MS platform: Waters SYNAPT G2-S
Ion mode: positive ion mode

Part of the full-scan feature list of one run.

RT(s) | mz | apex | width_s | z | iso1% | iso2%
569 | 503.205 | 1.7e3 | 6 | - | - | -
569 | 283.263 | 1.5e3 | 5 | - | - | -
569 | 487.231 | 9.2e2 | 6 | - | - | -
569 | 401.266 | 7.7e2 | 7 | - | - | -
569 | 357.240 | 7.4e2 | 8 | - | - | -
569 | 357.212 | 7.4e2 | 73 | - | - | -
569 | 719.537 | 7.2e2 | 10 | - | - | -
569 | 797.556 | 6.1e2 | 8 | 1 | 47 | -
569 | 801.687 | 4.9e2 | 13 | - | - | -
569 | 775.606 | 4.6e2 | 4 | - | - | -
569 | 724.516 | 4.2e2 | 7 | 1 | 55 | -
569 | 677.512 | 4.1e2 | 17 | - | - | -
569 | 811.583 | 4.1e2 | 11 | - | - | -
569 | 663.457 | 4.0e2 | 13 | - | - | -
569 | 819.603 | 3.7e2 | 25 | 1 | 71 | -
569 | 858.700 | 3.6e2 | 8 | - | - | -
569 | 812.576 | 3.6e2 | 16 | - | - | -
569 | 815.651 | 3.5e2 | 31 | - | - | -
569 | 732.499 | 3.4e2 | 5 | - | - | -
569 | 790.644 | 3.3e2 | 16 | - | - | -
569 | 760.559 | 3.2e2 | 10 | - | - | -
571 | 547.232 | 1.5e3 | 7 | - | - | -
571 | 730.567 | 1.4e3 | 4 | - | - | -
571 | 465.319 | 9.9e2 | 5 | - | - | -
571 | 644.493 | 9.6e2 | 8 | - | - | -
571 | 591.257 | 7.8e2 | 8 | - | - | -
571 | 750.607 | 6.2e2 | 13 | - | - | -
571 | 481.291 | 5.4e2 | 6 | - | - | -
571 | 380.336 | 4.7e2 | 11 | - | - | -
571 | 689.533 | 4.3e2 | 29 | 1 | 52 | -
571 | 510.330 | 3.1e2 | 9 | - | - | -
571 | 787.680 | 3.1e2 | 15 | - | - | -
571 | 869.701 | 3.0e2 | 13 | - | - | -
572 | 363.310 | 2.6e3 | 7 | - | - | -
572 | 686.541 | 1.8e3 | 3 | - | - | -
572 | 600.468 | 1.6e3 | 8 | 1 | 31 | -
572 | 445.291 | 8.1e2 | 8 | - | - | -
572 | 385.292 | 5.7e2 | 7 | - | - | -
572 | 688.519 | 5.2e2 | 8 | - | - | -
572 | 371.104 | 4.3e2 | 9 | - | - | -
572 | 612.469 | 4.3e2 | 14 | - | - | -
572 | 820.633 | 3.9e2 | 7 | - | - | -
572 | 715.590 | 3.8e2 | 21 | - | - | -
572 | 732.608 | 3.0e2 | 6 | - | - | -
572 | 732.574 | 2.9e2 | 8 | - | - | -
572 | 473.263 | 2.8e2 | 15 | - | - | -
573 | 512.415 | 4.1e3 | 6 | 1 | 33 | 7
573 | 556.441 | 2.4e3 | 8 | 1 | 33 | -
573 | 642.514 | 1.9e3 | 6 | - | - | -
573 | 407.337 | 1.6e3 | 8 | 1 | 23 | -
573 | 776.624 | 1.1e3 | 14 | 1 | 51 | -
573 | 451.362 | 1.1e3 | 8 | - | - | -
573 | 467.204 | 9.3e2 | 5 | - | - | -
573 | 489.316 | 8.9e2 | 5 | - | - | -
573 | 445.223 | 8.6e2 | 5 | - | - | -
573 | 284.294 | 8.6e2 | 7 | - | - | -
573 | 429.320 | 7.7e2 | 9 | - | - | -
573 | 473.344 | 7.2e2 | 6 | - | - | -
573 | 531.255 | 6.8e2 | 6 | - | - | -
573 | 575.282 | 6.5e2 | 9 | - | - | -
573 | 461.197 | 6.1e2 | 5 | - | - | -
573 | 198.991 | 5.4e2 | 5 | - | - | -
573 | 563.203 | 5.0e2 | 6 | - | - | -
573 | 781.582 | 4.2e2 | 21 | - | - | -
573 | 607.230 | 4.1e2 | 9 | - | - | -
573 | 621.360 | 3.4e2 | 19 | - | - | -
573 | 435.199 | 3.1e2 | 57 | - | - | -
574 | 598.487 | 3.1e3 | 4 | 1 | 32 | -
574 | 468.389 | 2.7e3 | 7 | 1 | 28 | -
574 | 424.363 | 1.6e3 | 6 | - | - | -
574 | 483.179 | 1.4e3 | 5 | - | - | -
574 | 339.158 | 1.0e3 | 6 | - | - | -
574 | 533.343 | 8.1e2 | 6 | - | - | -
574 | 355.131 | 6.9e2 | 7 | - | - | -
574 | 495.389 | 6.2e2 | 5 | - | - | -
574 | 733.507 | 4.9e2 | 19 | - | - | -
574 | 635.285 | 4.2e2 | 5 | - | - | -
574 | 469.328 | 4.0e2 | 28 | - | - | -
574 | 517.370 | 3.8e2 | 7 | - | - | -
574 | 714.594 | 3.7e2 | 8 | - | - | -
574 | 619.313 | 3.0e2 | 6 | - | - | -
575 | 554.462 | 3.2e3 | 4 | - | - | -
575 | 962.734 | 9.3e2 | 6 | 1 | 44 | -
575 | 481.871 | 5.5e2 | 5 | - | - | -
575 | 517.340 | 4.5e2 | 9 | - | - | -
575 | 732.545 | 3.3e2 | 45 | - | - | -
575 | 753.526 | 3.2e2 | 26 | - | - | -
576 | 510.435 | 2.7e3 | 4 | - | - | -
576 | 449.383 | 1.8e3 | 8 | - | - | -
576 | 466.411 | 1.5e3 | 5 | 1 | 31 | -
576 | 689.486 | 1.2e3 | 12 | - | - | -
576 | 600.435 | 1.2e3 | 3 | - | - | -
576 | 385.235 | 8.9e2 | 8 | - | - | -
576 | 727.544 | 6.2e2 | 8 | - | - | -
576 | 427.317 | 5.1e2 | 9 | - | - | -
576 | 401.208 | 5.0e2 | 4 | - | - | -
576 | 855.744 | 3.7e2 | 27 | - | - | -
576 | 827.627 | 3.5e2 | 21 | - | - | -
576 | 668.618 | 3.2e2 | 31 | - | - | -
576 | 838.658 | 2.9e2 | 7 | - | - | -
